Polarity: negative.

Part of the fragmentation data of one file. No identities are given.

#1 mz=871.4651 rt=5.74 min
strong (>30%): 871.4766
medium (5-30%): 407.2158 853.4874
weak (<5%): 152.9974 405.9314 463.2410 617.2354 617.2458 696.4681 807.4922 825.4963 868.6748 868.7079

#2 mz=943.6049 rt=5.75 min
strong (>30%): 476.2755
medium (5-30%): 450.2507 466.3157

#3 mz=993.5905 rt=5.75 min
strong (>30%): 474.2590 476.2715 498.2557 993.5870
medium (5-30%): 277.2130 478.2823

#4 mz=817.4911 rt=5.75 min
strong (>30%): 466.3329 817.4954
medium (5-30%): 138.0098 138.0115 277.2083 377.1997 466.2966 468.5443 474.2497 478.2791 479.2952 632.2134 669.4409 699.4865 728.1040 730.5403 790.4056

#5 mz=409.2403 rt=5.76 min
strong (>30%): 152.9956
medium (5-30%): 59.0140 116.0729 207.0688 240.1177 241.2234 242.7402 391.1961

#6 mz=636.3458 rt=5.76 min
strong (>30%): 141.0140
medium (5-30%): 59.0097 480.3055 576.2305 576.2507
weak (<5%): 137.0422 310.0795

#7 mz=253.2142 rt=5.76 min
strong (>30%): 61.9880 253.2176
medium (5-30%): 49.0090 59.0155 66.0375 75.0159 137.0364 174.9379 221.0531

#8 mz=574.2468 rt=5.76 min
strong (>30%): 279.2324
medium (5-30%): 476.2711 500.2710
weak (<5%): 196.0372 275.1982

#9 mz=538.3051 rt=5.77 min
strong (>30%): 253.2106 256.2290 453.2743 478.2891
medium (5-30%): 61.9822 172.1394 239.1933 242.0748 271.7512 278.2259 298.1923 453.2624 475.2624 480.3040

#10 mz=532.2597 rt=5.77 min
strong (>30%): 253.2099 450.2585
weak (<5%): 255.2232 480.2907

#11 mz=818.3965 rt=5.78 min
strong (>30%): 480.2914 480.3037
medium (5-30%): 478.3041 673.4698 744.5513
weak (<5%): 258.0511 342.0478 478.2550 481.3221 645.4194 654.3611 718.4229 740.4339 760.4732 791.3535 801.4935

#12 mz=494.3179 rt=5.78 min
strong (>30%): 140.0115 433.2975
medium (5-30%): 78.9532 78.9557 152.9890 196.0335 257.2200 279.2187 280.2370 297.2477 297.2816 433.2887 437.2579 492.7903

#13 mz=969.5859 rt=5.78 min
strong (>30%): 476.2712
medium (5-30%): 450.2555 452.2732 474.2617 969.5734

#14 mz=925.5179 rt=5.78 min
strong (>30%): 450.2549 474.2580
medium (5-30%): 253.2164 277.2149 925.5278

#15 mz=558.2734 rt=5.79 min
strong (>30%): 279.2325 476.2682
medium (5-30%): 480.2999
weak (<5%): 196.0294 255.2299

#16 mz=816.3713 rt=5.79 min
strong (>30%): 478.2958
medium (5-30%): 281.2533 700.4871 729.5342 742.5518
weak (<5%): 478.2682

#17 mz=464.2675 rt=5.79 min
strong (>30%): 267.2317
medium (5-30%): 196.0294 253.2122 255.2322 464.2657

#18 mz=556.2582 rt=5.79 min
strong (>30%): 255.2304 256.2378 257.2382 277.2133 409.2323 482.3044
medium (5-30%): 152.9943 409.2664 435.2509 474.2532 479.3018 480.3098 481.3097 494.3304
weak (<5%): 78.9608 125.0011 168.0461 180.0100 196.0356 419.2522

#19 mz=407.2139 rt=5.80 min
strong (>30%): 152.9940
medium (5-30%): 126.3425 319.1153

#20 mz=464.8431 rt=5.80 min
strong (>30%): 268.2328
medium (5-30%): 152.9890 223.0238 267.2250
weak (<5%): 167.0362 254.2202 407.2476

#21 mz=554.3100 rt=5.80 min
strong (>30%): 255.2277 480.3030
weak (<5%): 59.0119 224.0662 279.2278

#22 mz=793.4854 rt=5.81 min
strong (>30%): 793.4909
medium (5-30%): 223.7435 452.2684 775.4387
weak (<5%): 217.0038 391.2309 692.4222 722.4907

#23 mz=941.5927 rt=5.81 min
strong (>30%): 474.2654
medium (5-30%): 452.2739 466.2849 466.3183 859.5338 941.5930

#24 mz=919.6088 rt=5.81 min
strong (>30%): 452.2739
medium (5-30%): 466.3274
weak (<5%): 255.2303 466.2910

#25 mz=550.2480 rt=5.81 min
strong (>30%): 283.2603
medium (5-30%): 196.0331 251.2000 255.2275 476.2739 480.2995
weak (<5%): 255.2230 281.2450 488.3055

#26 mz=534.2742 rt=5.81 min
strong (>30%): 255.2281 452.2709
medium (5-30%): 196.0336

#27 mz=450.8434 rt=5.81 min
strong (>30%): 253.2164 254.2176
medium (5-30%): 196.0312

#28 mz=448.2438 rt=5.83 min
strong (>30%): 255.2303
medium (5-30%): 192.0020 448.2489
weak (<5%): 251.2028

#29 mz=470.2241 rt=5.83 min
strong (>30%): 277.2134
medium (5-30%): 135.9771 192.0041 470.2258

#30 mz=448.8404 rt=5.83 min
strong (>30%): 253.2082 255.2462 256.2356
medium (5-30%): 59.0088 136.9835 181.1281 192.0022 225.0148 305.1492

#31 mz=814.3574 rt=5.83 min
strong (>30%): 476.2753
medium (5-30%): 279.2379 475.2532 477.2893

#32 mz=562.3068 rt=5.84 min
strong (>30%): 283.2661 480.3102
medium (5-30%): 196.0379 236.0338
weak (<5%): 500.2754

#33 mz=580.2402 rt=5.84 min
strong (>30%): 196.0332 281.2521 301.2129 498.2643 506.3265
medium (5-30%): 61.9887 152.9922 180.8822 254.0052 266.0128 277.9607 281.2357 283.2675 296.0076 464.2230 479.2945 480.3025 495.3810 518.2568 537.1749 562.2423

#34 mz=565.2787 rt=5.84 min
strong (>30%): 480.3071 565.2755
medium (5-30%): 61.9845 196.0318 236.0271 283.2518 478.7863 503.2830
weak (<5%): 236.0228

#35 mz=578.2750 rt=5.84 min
strong (>30%): 279.2326 504.3119
medium (5-30%): 96.9559 196.0315 269.2517 278.2184 283.2490 466.3208 477.2885 478.2944 480.2971 542.1689 578.2743
weak (<5%): 59.0109 62.9602 141.9538 192.0058 222.9275 269.2332 295.9887 480.2817 501.1535

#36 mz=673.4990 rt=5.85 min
strong (>30%): 673.4916
weak (<5%): 120.0411 255.2281 385.8571 480.2914

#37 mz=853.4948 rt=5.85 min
strong (>30%): 853.4905
weak (<5%): 277.2090 413.1959 575.2565 833.5082 850.7751

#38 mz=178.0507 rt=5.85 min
strong (>30%): 41.9954 56.0074 76.9661 134.0319

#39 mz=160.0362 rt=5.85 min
strong (>30%): 59.0088 61.9866 100.9261 116.9197 131.0312

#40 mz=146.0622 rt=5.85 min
strong (>30%): 41.9990 100.9992

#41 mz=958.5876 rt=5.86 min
strong (>30%): 477.2876 478.2966 479.3035 481.3145
medium (5-30%): 476.2889 480.3116

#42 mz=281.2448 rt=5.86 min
strong (>30%): 281.2471
medium (5-30%): 278.7773

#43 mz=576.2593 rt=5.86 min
strong (>30%): 96.9600 281.2406 478.2820 502.2847
medium (5-30%): 78.9593 152.9923 190.0452 190.0471 196.0373 251.9969 277.2106 280.2368 283.2606 295.9814 476.2560 476.2744 480.2939 494.3454 494.3641 514.2280 540.1877 558.1917

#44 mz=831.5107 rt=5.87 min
strong (>30%): 831.5007
medium (5-30%): 478.2895
weak (<5%): 241.0044 476.2757 828.8610

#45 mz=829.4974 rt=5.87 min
strong (>30%): 829.4877
medium (5-30%): 474.2603 476.2668
weak (<5%): 222.9847 256.0519 285.7963 355.0583 452.2808 476.2545 492.3059 542.1315 551.2609 567.2428 667.8177 742.4448 815.9141

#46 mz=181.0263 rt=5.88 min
strong (>30%): 79.9536 124.0037

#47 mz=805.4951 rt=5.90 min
strong (>30%): 805.4855
weak (<5%): 241.0061 253.2125 389.2153 551.2593 718.4410

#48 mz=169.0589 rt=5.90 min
strong (>30%): 88.0379
medium (5-30%): 41.9954

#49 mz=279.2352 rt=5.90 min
strong (>30%): 59.0129 61.9864
medium (5-30%): 119.0191 197.0202

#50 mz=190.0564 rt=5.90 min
strong (>30%): 46.9938
medium (5-30%): 84.0416
weak (<5%): 41.9972

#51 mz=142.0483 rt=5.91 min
strong (>30%): 59.0099 60.0143 99.9279
medium (5-30%): 99.9237

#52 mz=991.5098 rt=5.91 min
strong (>30%): 476.2815 991.5148
medium (5-30%): 279.2357 474.2628 477.2863 478.2922 729.2905 946.4340

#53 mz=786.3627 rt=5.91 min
strong (>30%): 699.4905
medium (5-30%): 152.9942 417.2377 476.2717
weak (<5%): 419.2462 435.2506

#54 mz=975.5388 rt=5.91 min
strong (>30%): 476.2688
medium (5-30%): 279.2258 477.2767 953.5560
weak (<5%): 496.2569

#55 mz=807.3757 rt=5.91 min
strong (>30%): 452.2766
medium (5-30%): 255.2257
weak (<5%): 241.0060 804.9245

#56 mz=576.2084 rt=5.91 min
strong (>30%): 196.0384 277.2196 296.0029 478.2924 502.2988 540.1960 576.2134
medium (5-30%): 61.9897 140.0102 175.9155 178.8905 237.9764 259.9243 279.2298 279.2392 281.2309 476.2664 478.2710 494.3717 502.2831 514.2519 574.4096

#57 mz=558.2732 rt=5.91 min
strong (>30%): 279.2280 476.2717
medium (5-30%): 196.0335

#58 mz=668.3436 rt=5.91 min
strong (>30%): 476.2748
medium (5-30%): 279.2423
weak (<5%): 71.0167 255.2327 448.2309 463.3416 641.3656

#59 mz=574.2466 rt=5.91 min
strong (>30%): 279.2280 476.2717
medium (5-30%): 96.9586 196.0315
weak (<5%): 96.9531 312.0151

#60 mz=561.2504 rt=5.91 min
strong (>30%): 61.9843 279.2302 476.2652
medium (5-30%): 196.0353 236.0244 282.2368 282.2438 479.2889 499.2519 561.2454
weak (<5%): 208.0615

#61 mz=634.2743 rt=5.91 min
strong (>30%): 312.0178 476.2869 574.2498 616.2225
medium (5-30%): 61.9868 113.0178 113.0267 157.0171 196.0278 267.2298 279.2259 279.2306 312.0054 334.0076 378.0015 452.2886 454.2839 514.1997 514.2252 566.3026 574.2834

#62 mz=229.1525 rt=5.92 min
strong (>30%): 59.0076 71.0449 99.0057 116.0671 130.0789 185.1644
medium (5-30%): 125.0669 171.0254

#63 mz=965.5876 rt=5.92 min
strong (>30%): 965.5803
medium (5-30%): 452.2915 466.3301 474.2713
weak (<5%): 279.2306 452.2557 474.2529 746.5923
